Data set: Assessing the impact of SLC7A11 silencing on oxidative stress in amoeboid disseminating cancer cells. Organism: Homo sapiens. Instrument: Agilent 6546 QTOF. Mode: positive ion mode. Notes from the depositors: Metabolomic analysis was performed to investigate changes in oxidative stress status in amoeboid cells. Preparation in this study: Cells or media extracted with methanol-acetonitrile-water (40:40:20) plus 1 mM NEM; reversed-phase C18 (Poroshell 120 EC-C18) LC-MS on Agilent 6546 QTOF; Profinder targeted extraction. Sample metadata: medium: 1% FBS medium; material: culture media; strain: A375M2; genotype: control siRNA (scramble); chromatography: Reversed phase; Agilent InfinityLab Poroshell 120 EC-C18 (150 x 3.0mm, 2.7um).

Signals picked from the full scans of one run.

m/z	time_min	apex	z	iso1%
532.079	13.59	1.6e4	-	-
186.019	13.59	1.6e4	-	-
274.557	13.59	1.6e4	2	33
251.111	13.59	1.5e4	-	-
153.997	13.59	1.4e4	-	-
724.968	13.59	1.4e4	-	-
433.590	13.59	1.3e4	2	53
494.133	13.59	1.3e4	-	-
516.102	13.59	1.3e4	-	-
510.161	13.59	1.2e4	-	-
533.033	13.59	1.1e4	-	-
433.614	13.59	1.1e4	-	-
359.119	13.59	1.1e4	-	-
213.135	13.59	1.1e4	-	-
1375.327	13.59	1.1e4	1	79
1063.217	13.59	9.6e3	-	-
138.020	13.59	9.4e3	-	-
103.052	13.59	9.2e3	-	-
403.074	13.59	9.0e3	-	-
555.021	13.59	8.8e3	-	-
159.088	13.59	8.6e3	-	-
679.144	13.59	7.8e3	-	-
729.127	13.59	7.8e3	-	-
889.115	13.59	7.5e3	1	63
395.035	13.59	7.5e3	-	-
1425.303	13.59	7.5e3	1	89
669.192	13.59	7.3e3	-	-
301.062	13.59	6.8e3	-	-
1239.169	13.59	6.5e3	-	-
555.030	13.59	6.0e3	-	-
1245.193	13.59	5.8e3	-	-
163.004	13.59	5.4e3	-	-
107.510	13.59	5.2e3	-	-
198.949	13.61	1.4e4	-	-
354.098	13.61	1.2e4	-	-
753.143	13.61	1.2e4	1	51
204.002	13.61	1.2e4	-	-
347.084	13.61	1.0e4	-	-
1091.212	13.61	9.3e3	1	68
130.063	13.61	8.5e3	-	-
1403.317	13.61	8.4e3	1	93
238.022	13.61	7.8e3	-	-
187.026	13.61	7.1e3	-	-
143.061	13.61	6.1e3	-	-
116.051	13.61	5.8e3	-	-
389.107	13.62	3.4e4	1	25
419.051	13.62	2.1e4	1	26
367.126	13.62	1.5e4	-	-
570.988	13.62	5.4e3	-	-
320.155	13.66	2.0e4	-	-
446.210	13.66	6.8e3	-	-
398.125	13.71	2.1e4	-	-
333.245	13.74	2.3e4	-	-
311.264	13.74	6.4e3	-	-
428.822	13.79	5.4e3	-	-
266.168	13.86	2.4e4	-	-
198.182	13.86	7.9e3	-	-
226.176	13.86	5.8e3	-	-
488.292	13.92	9.7e3	-	-
471.212	13.96	3.7e4	1	31
471.176	13.96	3.4e4	1	22
353.111	14.07	1.1e4	-	-
160.040	14.07	7.7e3	-	-
709.185	14.09	2.2e4	1	46
309.122	14.09	8.6e3	-	-
538.390	14.11	8.8e3	-	-
196.905	14.16	3.5e4	-	-
158.958	14.19	1.7e4	-	-
447.285	14.21	1.2e4	1	25
544.259	14.22	5.6e3	-	-
289.137	14.24	6.7e3	-	-
424.105	14.32	3.2e4	1	22
536.275	14.34	1.9e4	-	-
514.293	14.34	1.1e4	-	-
176.969	14.34	1.1e4	-	-
402.122	14.34	6.9e3	-	-
589.444	14.37	1.1e4	-	-
242.280	14.39	2.8e4	-	-
360.269	14.39	7.3e3	-	-
345.082	14.51	1.8e4	-	-
608.226	14.51	1.5e4	1	36
626.234	14.51	1.1e4	-	-
664.190	14.51	7.5e3	-	-
496.331	14.51	6.2e3	-	-
336.173	14.52	6.2e3	-	-
180.927	14.52	6.1e3	-	-
281.095	14.54	7.0e3	-	-
116.939	14.57	1.0e4	-	-
337.194	14.57	8.4e3	-	-
523.173	14.62	1.3e4	-	-
298.866	14.64	7.9e3	-	-
212.115	14.71	1.0e4	-	-
320.254	14.74	3.7e4	1	23
147.078	14.74	1.5e4	-	-
119.084	14.74	6.8e3	-	-
518.314	14.74	5.3e3	-	-
191.104	14.76	7.0e3	-	-
412.856	14.76	6.6e3	-	-
336.248	14.78	2.3e4	1	22
345.082	14.78	8.1e3	-	-
477.157	14.78	5.2e3	-	-
365.188	14.81	5.8e3	-	-
557.212	14.84	8.2e3	-	-
118.919	14.88	2.5e4	-	-
271.270	14.88	5.5e3	-	-
274.270	14.89	3.1e4	1	20
213.143	14.91	2.4e4	-	-
313.353	14.91	1.5e4	1	29
453.204	14.91	1.3e4	-	-
338.337	14.93	3.4e4	1	30
377.345	14.93	1.4e4	1	31
240.229	14.93	9.1e3	-	-
320.327	14.93	6.8e3	-	-
285.286	14.93	5.8e3	-	-
301.280	14.94	1.1e4	-	-
340.277	14.96	1.3e4	-	-
353.225	14.96	6.6e3	-	-
318.295	14.98	1.9e4	-	-
230.245	14.98	5.6e3	-	-
539.147	14.99	1.1e4	-	-
214.925	15.01	5.7e3	-	-
453.183	15.03	6.9e3	-	-
362.321	15.04	6.6e3	-	-
335.100	15.06	9.5e3	1	28
506.331	15.08	6.7e3	-	-
323.141	15.08	5.5e3	-	-
249.218	15.13	3.0e4	1	25
505.328	15.14	2.4e4	-	-
399.193	15.14	1.9e4	1	24
343.291	15.14	1.6e4	1	20
548.333	15.14	6.1e3	-	-
365.272	15.16	1.8e4	1	24
240.229	15.16	1.4e4	-	-
353.225	15.18	1.1e4	-	-
198.937	15.19	7.3e3	-	-
236.897	15.23	1.6e4	-	-
523.173	15.23	1.3e4	-	-
583.248	15.23	1.3e4	1	31
451.224	15.28	8.2e3	-	-
102.924	15.29	1.0e4	-	-
353.385	15.31	8.2e3	-	-
250.174	15.36	1.2e4	-	-
397.178	15.38	1.7e4	1	22
466.235	15.38	1.3e4	1	26
773.264	15.38	6.5e3	-	-
648.219	15.41	2.4e4	-	-
441.204	15.41	1.2e4	-	-
261.221	15.44	2.7e4	-	-
471.214	15.44	8.3e3	-	-
700.121	15.48	6.0e3	1	45
638.150	15.49	2.2e4	1	41
614.174	15.49	1.5e4	1	43
458.341	15.49	7.5e3	-	-
1253.309	15.49	6.5e3	1	70
1231.328	15.49	5.9e3	1	77
301.072	15.51	1.0e4	-	-
279.090	15.51	6.8e3	-	-
814.109	15.51	6.2e3	-	-
332.327	15.51	6.0e3	-	-
1232.330	15.51	5.9e3	1	54
320.200	15.53	1.0e4	-	-
327.561	15.54	5.7e3	-	-
435.149	15.56	2.5e4	1	24
426.158	15.56	7.1e3	-	-
569.363	15.59	5.6e3	-	-
202.922	15.59	5.4e3	-	-
263.234	15.64	5.5e3	-	-
214.250	15.66	3.1e4	1	18
258.879	15.66	6.2e3	-	-
664.193	15.68	2.6e4	1	36
488.264	15.69	6.3e3	-	-
450.315	15.69	6.0e3	-	-
453.071	15.71	3.3e4	1	36
414.296	15.71	2.1e4	1	41
432.305	15.71	1.7e4	1	34
367.132	15.71	9.3e3	-	-
494.279	15.71	7.3e3	1	38
274.094	15.71	6.3e3	-	-
475.322	15.71	5.6e3	-	-
230.245	15.74	2.8e4	1	16
547.236	15.74	5.9e3	-	-
664.197	15.76	6.7e3	-	-
381.184	15.78	2.1e4	1	22
628.336	15.78	6.5e3	-	-
387.317	15.81	1.1e4	-	-
228.266	15.83	1.1e4	-	-
295.088	15.83	5.4e3	-	-
228.240	15.84	9.0e3	-	-
387.136	15.84	8.9e3	-	-
555.383	15.86	7.7e3	-	-
435.230	15.89	9.2e3	1	25
391.204	15.91	5.6e3	-	-
335.179	15.91	5.2e3	-	-
611.239	15.93	1.5e4	1	40
409.174	15.94	8.4e3	-	-
225.193	15.94	5.2e3	-	-
555.365	15.96	6.2e3	-	-
467.154	15.98	2.2e4	1	30
272.255	16.01	1.9e4	1	20
102.090	16.01	9.0e3	-	-
294.237	16.01	8.6e3	-	-
389.181	16.03	5.5e3	-	-
563.370	16.04	1.4e4	1	30
402.317	16.04	1.0e4	-	-
475.319	16.04	7.2e3	-	-
363.295	16.06	9.0e3	-	-
296.180	16.08	8.1e3	-	-
472.298	16.08	7.4e3	-	-
648.220	16.09	3.7e4	1	38
273.107	16.09	3.6e4	1	16
787.506	16.09	6.0e3	-	-
277.250	16.11	2.3e4	1	25
664.194	16.11	6.0e3	1	50
1067.794	16.13	5.8e3	1	43
326.375	16.16	2.0e4	1	29
341.385	16.16	1.2e4	1	31
773.266	16.19	1.5e4	-	-
1052.812	16.19	5.7e3	1	44
140.000	16.23	5.2e3	-	-
538.247	16.24	1.0e4	1	34
337.120	16.24	5.2e3	-	-
265.102	16.26	1.6e4	-	-
455.220	16.28	1.4e4	1	30
271.185	16.29	1.5e4	-	-
249.154	16.29	5.9e3	-	-
486.161	16.31	9.0e3	1	30
773.267	16.33	2.6e4	1	36
342.370	16.33	7.1e3	-	-
353.226	16.34	1.1e4	1	27
555.381	16.34	9.7e3	-	-
340.353	16.36	1.0e4	-	-
302.301	16.36	5.2e3	-	-
409.176	16.38	7.9e3	-	-
351.294	16.38	5.6e3	-	-
122.070	16.38	5.6e3	-	-
265.102	16.39	2.1e4	-	-
329.313	16.41	1.2e4	-	-
268.261	16.41	7.3e3	-	-
338.125	16.41	5.6e3	-	-
339.150	16.43	2.3e4	1	20
277.177	16.43	2.0e4	1	16
555.365	16.43	1.2e4	-	-
262.141	16.43	1.0e4	-	-
555.387	16.43	9.3e3	-	-
333.134	16.44	7.9e3	-	-
574.454	16.44	5.5e3	-	-
648.218	16.51	5.5e3	-	-
337.122	16.53	3.1e4	-	-
409.142	16.53	5.8e3	-	-
220.932	16.58	1.0e4	-	-
309.127	16.61	2.9e4	-	-
419.236	16.63	1.2e4	1	27
435.209	16.63	7.0e3	1	30
342.369	16.66	1.2e4	1	33
340.354	16.68	1.3e4	-	-
489.297	16.68	7.8e3	-	-
785.271	16.68	5.2e3	-	-
769.296	16.69	1.8e4	1	43
447.122	16.69	7.2e3	-	-
273.221	16.73	6.0e3	-	-
299.179	16.76	1.1e4	-	-
335.216	16.78	7.7e3	1	24
288.919	16.78	5.5e3	-	-
519.252	16.79	1.4e4	1	31
340.354	16.81	1.5e4	1	32
619.193	16.83	6.6e3	1	36
555.372	16.84	1.2e4	1	33
417.140	16.86	2.9e4	1	27
349.139	16.86	7.1e3	-	-
255.120	16.88	3.1e4	1	16
237.110	16.88	2.4e4	1	14
209.115	16.88	2.2e4	1	17
419.156	16.88	2.0e4	1	29
349.130	16.88	1.0e4	1	17
423.133	16.88	6.4e3	-	-
293.067	16.89	6.6e3	-	-
403.195	16.91	1.3e4	1	39
419.167	16.91	1.0e4	1	39
917.592	16.91	7.1e3	1	80
383.179	16.91	5.5e3	-	-
342.369	16.93	1.4e4	1	36
621.411	16.93	5.2e3	-	-
515.277	16.94	1.2e4	1	36
290.282	16.94	6.9e3	-	-
587.297	16.94	6.3e3	1	31
297.287	16.96	5.5e3	-	-
369.185	16.98	2.9e4	1	17
374.323	16.99	2.7e4	1	27
340.354	16.99	2.2e4	1	23
277.175	17.01	1.0e4	1	30
118.085	17.01	8.4e3	-	-
519.171	17.03	6.7e3	-	-
451.160	17.04	3.5e4	1	29
365.310	17.04	2.1e4	1	27
393.305	17.04	1.2e4	1	36
879.712	17.04	8.1e3	1	52
343.329	17.04	6.5e3	-	-
537.204	17.04	6.0e3	1	37
449.145	17.06	1.3e4	1	27
371.323	17.06	1.2e4	1	34
268.261	17.06	7.9e3	-	-
456.195	17.06	6.4e3	-	-
242.282	17.11	3.6e4	1	20
513.262	17.11	6.8e3	-	-
258.276	17.16	1.7e4	1	26
373.158	17.18	1.5e4	1	25
319.054	17.19	1.8e4	1	21
355.242	17.21	5.7e3	-	-
555.367	17.23	1.6e4	-	-
315.153	17.23	6.1e3	-	-
507.193	17.24	1.1e4	1	28
256.297	17.26	1.0e4	-	-
342.370	17.28	2.3e4	1	24
867.361	17.28	5.7e3	-	-
951.590	17.29	2.8e4	1	64
967.580	17.29	7.5e3	1	63
415.206	17.29	7.4e3	1	31
400.338	17.31	8.7e3	-	-
475.271	17.31	6.8e3	-	-
391.326	17.34	1.3e4	1	32
242.915	17.34	8.1e3	-	-
905.727	17.34	5.3e3	1	84
617.243	17.36	1.8e4	1	36
359.143	17.36	7.2e3	-	-
340.354	17.38	2.4e4	1	30
329.133	17.39	1.1e4	1	28
327.175	17.39	7.3e3	-	-
256.261	17.41	9.9e3	-	-
264.896	17.41	6.8e3	-	-
395.164	17.43	1.9e4	1	26
305.154	17.43	7.5e3	-	-
393.149	17.46	7.0e3	-	-
266.281	17.46	5.7e3	-	-
339.117	17.48	3.1e4	1	21
241.141	17.48	1.3e4	-	-
339.151	17.48	1.2e4	-	-
107.084	17.48	8.4e3	-	-
269.136	17.48	7.8e3	-	-
163.074	17.48	5.2e3	-	-
453.168	17.49	1.8e4	1	25
135.079	17.49	8.1e3	-	-
329.227	17.49	7.0e3	1	25
181.121	17.49	5.5e3	-	-
295.188	17.49	5.2e3	-	-
305.281	17.54	1.2e4	-	-
429.184	17.54	5.7e3	-	-
321.128	17.56	2.6e4	1	26
417.140	17.56	1.4e4	1	21
409.180	17.58	2.0e4	1	23
493.240	17.58	6.5e3	-	-
963.497	17.58	6.5e3	1	49
493.245	17.59	8.4e3	-	-
335.216	17.59	8.2e3	1	27
351.175	17.59	5.8e3	-	-
194.116	17.61	7.7e3	-	-
491.127	17.61	6.0e3	-	-
919.471	17.63	2.5e4	1	69
343.149	17.63	7.7e3	1	26
471.229	17.64	1.0e4	2	35
307.074	17.66	7.3e3	-	-
427.169	17.66	6.1e3	1	33
821.473	17.66	5.4e3	-	-
426.354	17.68	1.1e4	-	-
273.086	17.68	8.8e3	1	23
787.507	17.68	8.5e3	1	61
771.513	17.69	3.5e4	1	50
411.195	17.69	3.2e4	-	-
235.131	17.69	1.4e4	1	16
913.546	17.69	1.3e4	1	67
318.313	17.69	9.4e3	-	-
281.293	17.71	5.3e3	-	-
307.222	17.74	7.3e3	-	-
249.107	17.76	1.0e4	-	-
451.190	17.76	8.9e3	1	36
412.199	17.78	7.7e3	-	-
539.205	17.79	2.0e4	1	32
315.154	17.79	1.6e4	1	24
423.195	17.79	7.1e3	1	41
342.370	17.81	8.4e3	1	31
824.634	17.81	7.4e3	1	37
555.182	17.81	6.4e3	-	-
371.143	17.81	5.3e3	-	-
310.233	17.83	1.6e4	1	21
682.350	17.84	6.9e3	1	55
555.393	17.86	1.5e4	-	-
407.165	17.86	1.4e4	1	23
571.358	17.89	6.3e3	-	-
1069.812	17.94	6.2e3	-	-
583.266	17.94	5.4e3	1	27
337.232	17.98	1.2e4	1	23
556.389	17.98	5.4e3	-	-
963.497	18.01	1.9e4	1	60
507.216	18.01	6.2e3	1	35
493.243	18.03	1.4e4	2	68
425.284	18.03	7.7e3	1	31
300.287	18.03	6.9e3	-	-
430.386	18.04	5.7e3	1	44
381.258	18.06	1.7e4	1	25
539.242	18.06	1.4e4	1	31
249.180	18.06	6.1e3	-	-
